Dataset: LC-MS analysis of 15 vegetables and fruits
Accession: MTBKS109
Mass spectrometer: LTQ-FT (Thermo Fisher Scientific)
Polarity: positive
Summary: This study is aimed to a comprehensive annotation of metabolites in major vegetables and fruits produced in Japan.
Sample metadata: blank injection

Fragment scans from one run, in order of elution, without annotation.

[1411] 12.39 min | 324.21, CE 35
Mass  RA
268.11  999

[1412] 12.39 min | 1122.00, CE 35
Mass  RA
990.03  999
1121.98  538
878.05  382
889.88  324
991.06  216
890.92  181
778.96  154
778.25  109
666.10  84
766.10  69

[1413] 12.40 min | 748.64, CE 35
Mass  RA
513.78  999
338.42  804
387.14  801
676.49  602

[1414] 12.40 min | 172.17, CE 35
Mass  RA
130.76  999
153.97  221
115.95  33
126.03  32

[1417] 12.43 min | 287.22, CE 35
Mass  RA
269.15  999
245.28  198
148.88  189
231.12  172
177.14  160
222.89  128
175.04  119
224.85  116
199.07  110
187.01  108

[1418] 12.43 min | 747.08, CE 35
Mass  RA
705.41  999
729.70  981
378.34  640
728.37  389
415.36  312
332.99  275
606.05  254
237.17  179

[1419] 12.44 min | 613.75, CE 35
Mass  RA
307.37  999
415.34  324
411.17  224
596.77  190
613.53  170
393.21  161
574.45  138
595.52  118
577.63  118
454.70  116

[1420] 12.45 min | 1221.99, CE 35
Mass  RA
1089.95  999
1221.98  780
990.10  492
978.03  354
1090.99  296
878.04  202
890.12  90
879.09  80
665.93  64
778.10  57

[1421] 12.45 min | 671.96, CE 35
Mass  RA
658.20  999
473.48  858
234.99  770
633.49  662
572.73  632
626.01  564
454.79  563
610.90  474
380.32  452
265.36  429

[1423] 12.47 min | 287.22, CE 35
Mass  RA
269.27  999
224.74  285
146.95  220
245.33  129
176.97  126
172.86  125
124.78  115
199.04  110
148.99  108
145.06  105

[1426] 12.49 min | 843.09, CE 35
Mass  RA
641.71  999
800.38  706
700.41  271
395.97  259

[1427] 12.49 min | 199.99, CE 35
Mass  RA
158.84  999
181.84  170

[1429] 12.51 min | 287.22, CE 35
Mass  RA
269.15  999
245.48  150
229.16  134
111.06  129
205.02  121
214.92  115
176.96  108
210.97  107
131.22  106
246.73  99

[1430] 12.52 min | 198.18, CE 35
Mass  RA
96.94  999
82.88  959
80.91  650
120.96  509
94.96  440
68.92  436
92.93  392
99.94  346
85.86  341
106.98  340

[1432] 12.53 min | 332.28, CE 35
Mass  RA
313.76  999
276.17  147
268.99  138
305.33  125
290.92  111
168.82  93
256.06  79
286.97  74
304.23  70
311.64  70

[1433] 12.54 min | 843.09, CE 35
Mass  RA
806.57  999
254.97  677
701.13  505

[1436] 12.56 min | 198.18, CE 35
Mass  RA
96.98  999
82.96  989
94.93  558
68.89  539
80.84  491
121.02  480
92.92  465
106.99  464
110.89  439
128.05  399

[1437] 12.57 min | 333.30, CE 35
Mass  RA
192.99  999
314.82  532
116.88  446
140.90  220
291.92  178
256.73  155
269.93  140
309.84  126
198.90  113
272.69  108

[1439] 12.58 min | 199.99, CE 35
Mass  RA
158.84  999
181.92  189
82.73  45
95.01  36
71.88  34
97.96  34

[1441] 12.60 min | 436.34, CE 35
Mass  RA
390.91  999
148.94  54
417.82  39

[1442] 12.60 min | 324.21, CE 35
Mass  RA
269.11  999
268.11  286
307.31  39

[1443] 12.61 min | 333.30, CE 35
Mass  RA
193.00  999
314.96  475
256.98  286
140.91  254
116.91  213
305.14  153
291.51  112
199.06  100
216.98  95
150.94  94

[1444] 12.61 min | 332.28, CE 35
Mass  RA
313.67  999
290.93  644
314.29  403
303.32  331
286.09  192
288.86  192
286.96  182
271.66  151
197.55  131
255.97  128

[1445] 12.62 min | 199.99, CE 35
Mass  RA
158.84  999
181.86  151

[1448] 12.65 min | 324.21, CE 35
Mass  RA
269.12  999
268.10  282
306.97  44
213.09  40

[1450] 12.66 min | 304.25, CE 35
Mass  RA
262.86  999
286.83  862
258.74  497
263.83  384
286.15  292
199.00  229
280.51  226
267.85  120
283.24  114
231.93  105

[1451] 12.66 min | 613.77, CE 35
Mass  RA
455.19  999
306.96  982
571.46  965
613.67  944
265.14  860
305.32  770
596.51  769
243.00  412
333.46  390
539.10  365

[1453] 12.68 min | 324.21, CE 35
Mass  RA
269.23  999
268.16  300
308.48  35

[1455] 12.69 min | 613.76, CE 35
Mass  RA
307.28  999
308.19  503
576.30  487
581.36  458
306.35  385
349.38  368
309.49  340
194.92  327
314.99  309
305.26  272

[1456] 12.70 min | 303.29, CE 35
Mass  RA
287.05  999
286.03  924
262.83  525
195.28  220
276.95  185
276.04  143
280.72  141
257.93  99
227.67  92
263.93  86

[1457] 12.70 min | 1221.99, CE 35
Mass  RA
1089.98  999
1221.91  696
990.05  657
878.09  260
991.07  200
889.86  191
1090.93  181
977.97  159
778.12  137
766.04  70

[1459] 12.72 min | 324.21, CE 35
Mass  RA
268.14  999

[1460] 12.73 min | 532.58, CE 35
Mass  RA
282.29  999
515.40  150
514.71  148
165.69  148
513.56  115
532.86  98
283.57  87
429.16  77
459.16  61
436.65  60

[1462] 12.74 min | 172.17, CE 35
Mass  RA
130.75  999
154.12  153
125.88  48

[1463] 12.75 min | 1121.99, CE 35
Mass  RA
989.96  999
1121.87  499
889.92  367
878.01  359
991.03  177
891.01  99
766.71  90
879.10  81
777.93  76
554.29  51

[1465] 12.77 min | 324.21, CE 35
Mass  RA
268.11  999
212.03  36

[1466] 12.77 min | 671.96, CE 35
Mass  RA
325.05  999
653.76  971
654.66  960
305.37  438
608.15  414
613.94  360
539.32  335
549.74  241
455.44  236
566.83  226

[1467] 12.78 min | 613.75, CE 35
Mass  RA
455.06  999
307.50  731
308.39  341
594.96  327
349.52  304
415.27  287
306.29  271
568.85  239
473.35  226
596.37  180

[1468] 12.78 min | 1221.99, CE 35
Mass  RA
1089.92  999
1221.91  857
989.98  807
878.09  303
1090.92  272
890.00  267
879.09  143
990.91  90
858.00  83
778.04  77

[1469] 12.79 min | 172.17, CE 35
Mass  RA
130.85  999
153.97  205
115.80  48
88.74  42

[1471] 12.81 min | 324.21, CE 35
Mass  RA
268.14  999
212.09  30

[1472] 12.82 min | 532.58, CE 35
Mass  RA
282.38  999
532.80  275
283.30  196
514.83  116
217.69  92
451.04  81
387.00  80
429.18  75
393.65  71
485.85  69

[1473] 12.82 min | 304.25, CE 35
Mass  RA
286.99  999
286.08  929
262.81  894
280.72  514
263.88  273
258.98  265
276.13  234
246.06  159
257.94  123
276.80  122

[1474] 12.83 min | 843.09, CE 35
Mass  RA
796.80  999
768.56  279
288.18  230

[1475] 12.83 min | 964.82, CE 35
Mass  RA
965.02  999
625.56  915
859.62  603
919.57  323
946.57  279

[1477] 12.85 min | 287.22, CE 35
Mass  RA
269.11  999
231.15  245
245.10  203
224.93  192
148.97  168
259.16  125
229.16  110
162.99  109
270.05  102
186.86  95

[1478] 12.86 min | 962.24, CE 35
Mass  RA
961.96  999
941.82  961
916.94  680

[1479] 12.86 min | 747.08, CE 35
Mass  RA
728.83  999
730.58  464
530.29  435
553.21  413
632.90  413
266.06  248
439.85  203
548.28  150
455.14  143

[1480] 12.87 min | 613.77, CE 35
Mass  RA
307.34  999
415.24  235
595.95  218
349.37  190
306.35  184
546.06  133
567.32  124
595.28  114
396.86  110
453.42  106

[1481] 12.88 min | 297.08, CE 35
Mass  RA
280.98  999
279.09  58

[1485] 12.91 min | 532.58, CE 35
Mass  RA
282.46  999
281.76  293
514.18  278
515.04  206
486.77  111
510.37  87
310.45  81
526.33  69
334.35  68
308.01  49

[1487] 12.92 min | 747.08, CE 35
Mass  RA
504.29  999
716.71  863
352.69  531
617.15  425
712.78  327
354.19  310
547.31  298
469.96  292
701.45  225
706.58  217

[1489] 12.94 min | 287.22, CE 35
Mass  RA
269.11  999
259.13  221
199.07  174
251.05  151
148.97  148
224.90  140
177.08  127
222.94  117
245.13  117
187.00  108

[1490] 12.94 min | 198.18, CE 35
Mass  RA
82.83  999
96.92  901
106.99  621
68.97  600
80.95  584
94.87  533
113.91  494
120.96  480
110.91  377
92.92  346

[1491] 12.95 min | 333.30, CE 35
Mass  RA
193.01  999
116.94  565
291.76  411
140.93  399
314.90  361
198.83  279
256.61  196
333.60  188
287.04  173
175.18  171

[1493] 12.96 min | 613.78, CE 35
Mass  RA
307.45  999
306.30  616
305.38  588
415.15  529
309.29  446
397.20  392
509.59  265
217.18  260
360.87  258
327.94  192

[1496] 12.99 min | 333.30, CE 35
Mass  RA
193.04  999
314.93  519
116.91  461
198.75  315
140.97  290
292.04  242
174.75  162
305.19  156
138.99  136
256.88  109

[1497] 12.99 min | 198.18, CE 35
Mass  RA
82.93  999
96.98  839
94.93  583
120.99  571
80.83  472
68.85  465
110.92  463
106.93  451
127.95  324
92.91  319

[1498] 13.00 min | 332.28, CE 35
Mass  RA
313.85  999
255.72  160
322.98  128
318.23  121
186.05  118
287.10  110
276.67  109
294.91  95
286.13  73
187.98  61

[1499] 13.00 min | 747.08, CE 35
Mass  RA
714.70  999
702.93  889
605.14  605
591.84  497
587.17  487
472.44  450
685.27  431

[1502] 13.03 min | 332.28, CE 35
Mass  RA
313.87  999
286.21  166
314.95  82
256.07  80
300.60  72
278.51  67
305.06  55
237.99  55
301.75  55
303.82  53

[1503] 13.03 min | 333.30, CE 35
Mass  RA
193.00  999
315.10  553
140.85  532
116.89  497
256.69  367
198.73  294
291.82  291
291.21  146
257.30  133
139.07  126

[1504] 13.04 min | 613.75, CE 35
Mass  RA
415.33  999
455.25  984
307.14  805
587.42  762
457.74  579
443.11  566
305.38  549
594.94  526
265.22  488
498.10  428

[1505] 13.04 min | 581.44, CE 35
Mass  RA
429.18  999
563.18  926
325.14  729
298.42  621
543.61  616
545.26  541
548.95  518
323.16  434
404.90  410
535.21  370

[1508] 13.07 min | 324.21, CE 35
Mass  RA
269.15  999
268.10  272

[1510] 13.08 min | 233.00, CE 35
Mass  RA
191.81  999
209.86  75
217.90  72
215.07  45

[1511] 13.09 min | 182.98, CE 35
Mass  RA
141.81  999
165.03  39

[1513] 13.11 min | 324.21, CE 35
Mass  RA
269.14  999
268.17  333
307.26  32
279.92  31

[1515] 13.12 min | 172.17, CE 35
Mass  RA
130.78  999
154.08  290
116.01  57
125.88  56
88.92  34

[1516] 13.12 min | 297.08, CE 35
Mass  RA
281.01  999
279.19  131
239.07  37
250.93  34
255.41  33

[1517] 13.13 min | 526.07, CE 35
Mass  RA
384.93  999
367.38  787
489.48  644
508.33  581
479.24  547
509.32  363
177.18  359
253.33  278
313.29  265
385.72  256

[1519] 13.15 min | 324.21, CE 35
Mass  RA
268.12  999
212.10  37

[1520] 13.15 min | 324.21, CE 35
Mass  RA
269.16  999
268.15  289

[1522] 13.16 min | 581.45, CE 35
Mass  RA
560.04  999
433.13  859
564.88  659
294.83  644
409.01  443
563.84  430
552.87  424
253.45  379
249.07  369
175.04  319

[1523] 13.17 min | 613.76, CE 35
Mass  RA
307.34  999
305.56  605
577.72  352
308.52  348
595.68  247
397.06  236
567.85  224
349.53  183
309.16  113
311.14  99

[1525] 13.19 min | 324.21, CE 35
Mass  RA
268.12  999
212.01  38

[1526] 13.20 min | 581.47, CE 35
Mass  RA
563.50  999
314.66  659
325.97  343
227.02  284
543.11  272
523.34  248
521.79  244
429.93  241
564.32  205
315.31  197

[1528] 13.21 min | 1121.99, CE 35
Mass  RA
989.94  999
889.96  741
1121.97  683
878.03  265
778.02  246
990.90  244
677.61  84
890.96  73
1113.77  54
766.87  44

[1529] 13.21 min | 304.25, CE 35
Mass  RA
286.86  999
262.80  822
285.99  582
199.03  220
260.04  192
280.88  147
274.96  134
292.76  115
229.92  107
281.62  99

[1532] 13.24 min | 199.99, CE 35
Mass  RA
158.90  999
181.96  85
111.95  37
97.83  36

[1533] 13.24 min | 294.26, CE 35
Mass  RA
249.03  999
276.08  49
252.87  35

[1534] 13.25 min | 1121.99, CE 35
Mass  RA
990.01  999
1121.96  639
878.02  371
889.97  323
778.04  136
678.07  129
990.93  109
789.95  95
878.82  87
665.95  86

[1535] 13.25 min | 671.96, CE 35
Mass  RA
309.14  999
455.17  853
655.25  559
221.05  552
653.82  482
592.01  431
415.53  328
671.57  224
608.89  216
579.32  149

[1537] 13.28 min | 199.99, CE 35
Mass  RA
158.80  999
181.96  167
111.96  41

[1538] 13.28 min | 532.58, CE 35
Mass  RA
282.35  999
532.84  431
458.50  172
515.21  152
283.47  152
284.32  140
454.19  135
440.82  119
461.85  111
468.89  96

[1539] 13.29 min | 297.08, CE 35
Mass  RA
281.00  999
279.15  140
239.09  36

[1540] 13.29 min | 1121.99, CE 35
Mass  RA
989.97  999
1122.09  540
890.10  325
878.06  135
991.03  129
778.01  126
891.04  122
789.99  82
879.04  72
765.91  47

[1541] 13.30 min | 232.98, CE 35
Mass  RA
191.79  999
217.88  118
209.81  105
215.00  37
176.94  35

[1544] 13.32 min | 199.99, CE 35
Mass  RA
158.86  999
181.99  96
111.90  34

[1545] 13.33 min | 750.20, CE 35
Mass  RA
703.35  999
677.92  863
700.98  610
705.20  580
735.57  480

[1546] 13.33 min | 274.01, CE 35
Mass  RA
255.21  999
148.96  898
256.04  891
135.02  611
217.16  596
203.13  476
246.30  451
163.04  444
108.88  335
232.87  295

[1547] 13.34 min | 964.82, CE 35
Mass  RA
309.37  999
836.82  713

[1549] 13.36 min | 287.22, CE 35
Mass  RA
269.20  999
224.89  256
124.96  234
199.03  216
245.90  215
222.87  179
148.85  166
176.93  142
245.08  139
189.18  129

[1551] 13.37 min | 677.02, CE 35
Mass  RA
321.86  999
648.96  614
636.01  604
635.38  595
641.05  570
599.20  541
659.79  496
539.00  371
596.95  306
550.78  225

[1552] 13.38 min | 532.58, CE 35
Mass  RA
282.27  999
529.32  245
532.69  139
460.67  119
280.28  119
489.51  106
432.07  101
266.94  101
487.05  100
514.61  95

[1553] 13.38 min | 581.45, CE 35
Mass  RA
395.12  999
563.03  819
171.27  579
561.29  540
306.53  531
235.06  488
268.06  430
564.39  337
539.34  336
223.21  327

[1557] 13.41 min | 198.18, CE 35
Mass  RA
96.91  999
82.92  936
120.98  651
106.91  630
92.93  509
68.92  499
80.90  483
94.86  455
127.97  344
110.95  337

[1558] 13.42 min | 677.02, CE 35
Mass  RA
652.56  999
639.03  794
598.12  770
635.65  664
324.71  650
353.38  627
646.52  428
631.63  328
656.60  317
659.43  273

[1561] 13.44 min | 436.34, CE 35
Mass  RA
390.93  999
417.92  40
148.99  36

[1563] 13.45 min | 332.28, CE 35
Mass  RA
313.84  999
314.45  441
290.86  395
296.69  324
287.99  122
197.24  118
136.40  114
254.95  96
252.90  96
209.06  93

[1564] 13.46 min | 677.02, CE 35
Mass  RA
456.44  999
632.73  981
547.86  706
647.43  478
659.93  427
676.65  393
415.31  343
539.55  325
322.37  309
659.05  291

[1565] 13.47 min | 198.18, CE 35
Mass  RA
82.85  999
97.01  876
106.95  533
120.99  526
94.93  471
80.95  466
92.87  441
110.93  428
68.92  405
99.94  402

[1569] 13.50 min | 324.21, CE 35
Mass  RA
269.14  999
268.18  379
213.01  32

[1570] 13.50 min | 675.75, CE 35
Mass  RA
353.05  999
658.03  822
323.37  772
594.89  656
667.44  416
369.28  289
632.83  212

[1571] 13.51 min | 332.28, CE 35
Mass  RA
313.82  999
256.05  202
290.98  130
305.43  89
254.21  88
139.86  78
220.89  71
111.03  69
117.03  55
296.24  48

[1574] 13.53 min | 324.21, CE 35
Mass  RA
269.12  999
268.10  277
307.03  40

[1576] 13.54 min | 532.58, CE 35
Mass  RA
282.36  999
515.21  195
532.50  187
504.80  134
294.33  93
522.34  79
280.28  75
435.53  61
283.14  56
517.89  51

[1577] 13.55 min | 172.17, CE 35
Mass  RA
130.81  999
153.83  233
115.85  84
155.12  46
125.91  45
143.74  44

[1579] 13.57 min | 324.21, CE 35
Mass  RA
268.14  999

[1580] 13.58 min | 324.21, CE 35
Mass  RA
269.11  999
268.10  280

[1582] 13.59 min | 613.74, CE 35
Mass  RA
307.29  999
454.95  289
349.31  246
415.11  242
473.07  202
595.88  191
306.42  164
356.22  122
613.61  114
552.64  102

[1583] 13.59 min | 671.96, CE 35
Mass  RA
454.89  999
661.58  904
512.68  827
306.32  698
633.61  590
653.48  482
513.29  393
415.16  300
340.97  300

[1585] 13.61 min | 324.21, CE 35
Mass  RA
268.10  999
212.02  32

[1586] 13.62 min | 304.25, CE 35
Mass  RA
286.88  999
262.86  831
285.92  389
263.80  374
260.99  294
276.11  250
262.04  162
191.16  122
258.92  95
134.86  89

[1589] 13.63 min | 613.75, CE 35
Mass  RA
595.32  999
307.25  771
305.19  644
397.17  512
596.22  501
308.54  422
306.41  372
177.10  359
504.86  251
473.37  229

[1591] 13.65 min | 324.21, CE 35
Mass  RA
268.10  999
212.03  33

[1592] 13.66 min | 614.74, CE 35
Mass  RA
307.38  999
308.84  361
605.94  218
306.73  217
596.76  198
353.17  194
614.39  132
279.24  113
350.47  98
371.16  79

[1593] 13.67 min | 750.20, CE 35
Mass  RA
749.57  999
750.61  184
